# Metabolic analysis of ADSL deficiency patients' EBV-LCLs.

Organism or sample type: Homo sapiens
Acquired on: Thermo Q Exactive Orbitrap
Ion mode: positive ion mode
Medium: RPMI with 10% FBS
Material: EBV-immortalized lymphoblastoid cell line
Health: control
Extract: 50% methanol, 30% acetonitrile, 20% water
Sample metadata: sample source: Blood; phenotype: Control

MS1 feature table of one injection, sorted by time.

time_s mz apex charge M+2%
413 714.027 1.4e5 - -
413 442.059 1.4e5 - -
413 662.060 1.1e5 - -
414 444.056 3.3e5 - -
414 497.060 3.3e5 - -
414 450.048 1.5e5 - -
414 179.041 1.3e5 - -
414 156.984 1.2e5 - -
414 212.082 1.0e5 - -
414 283.050 9.3e4 - -
415 212.064 1.4e5 - -
415 177.044 1.2e5 - -
415 609.057 1.1e5 - -
416 152.057 1.9e5 - -
416 343.006 8.9e4 - -
416 215.103 8.8e4 - -
418 215.094 1.5e5 - -
418 229.141 1.4e5 - -
419 204.087 3.7e5 - -
419 199.108 2.4e5 - -
419 365.207 1.0e5 - -
421 256.166 2.6e5 - -
421 306.181 1.1e5 - -
421 144.066 1.1e5 - -
421 264.159 1.0e5 - -
421 262.144 9.7e4 - -
421 212.109 9.3e4 - -
421 149.071 8.9e4 - -
423 81.045 7.9e5 - -
423 241.155 6.9e5 - -
423 146.081 4.3e5 - -
423 313.176 3.4e5 - -
423 98.984 2.5e5 - -
423 282.120 2.5e5 - -
423 191.093 2.0e5 - -
423 342.202 1.7e5 - -
423 139.050 1.7e5 - -
423 193.134 1.7e5 - -
423 364.342 1.4e5 - -
423 174.033 1.4e5 - -
423 168.066 1.4e5 - -
423 280.165 1.3e5 - -
423 143.076 1.2e5 - -
423 298.097 1.2e5 - -
423 196.865 1.1e5 - -
423 144.079 1.0e5 - -
423 130.050 9.7e4 - -
423 198.862 9.6e4 - -
423 199.072 9.5e4 - -
423 153.091 9.4e4 - -
423 351.991 9.0e4 - -
423 127.140 8.6e4 - -
423 214.117 8.4e4 - -
424 123.055 4.6e5 - -
424 257.149 2.6e5 - -
424 270.181 2.5e5 - -
424 276.196 2.0e5 - -
424 250.988 2.0e5 - -
424 354.202 1.6e5 - -
424 179.128 8.6e4 - -
425 294.032 8.6e4 - -
425 220.182 8.5e4 - -
426 261.121 5.5e5 1 -
426 116.067 9.5e4 - -
426 338.161 9.5e4 - -
426 179.107 8.4e4 - -
428 302.147 9.2e4 - -
429 139.050 1.6e5 - -
429 212.128 1.4e5 - -
429 229.155 1.2e5 - -
429 288.225 1.2e5 - -
429 122.075 1.1e5 - -
429 107.070 1.0e5 - -
429 261.160 8.8e4 - -
430 244.079 1.9e5 - -
430 184.097 9.5e4 - -
432 144.085 9.2e5 1 -
432 203.053 1.2e5 - -
432 198.185 1.2e5 - -
433 205.108 1.9e5 - -
433 170.118 1.3e5 - -
433 191.128 1.0e5 - -
433 122.071 9.8e4 - -
434 273.167 2.4e5 - -
434 137.079 1.5e5 - -
434 240.171 1.1e5 - -
434 167.095 9.0e4 - -
435 98.984 3.0e5 - -
435 162.103 2.9e5 - -
435 215.125 2.9e5 - -
435 122.096 2.6e5 - -
435 126.074 2.4e5 - -
435 118.123 2.0e5 - -
435 190.127 1.1e5 - -
435 144.066 1.1e5 - -
435 118.065 1.0e5 - -
435 122.044 8.1e4 - -
437 165.055 1.2e6 1 -
437 226.045 2.4e5 - -
437 496.421 1.4e5 - -
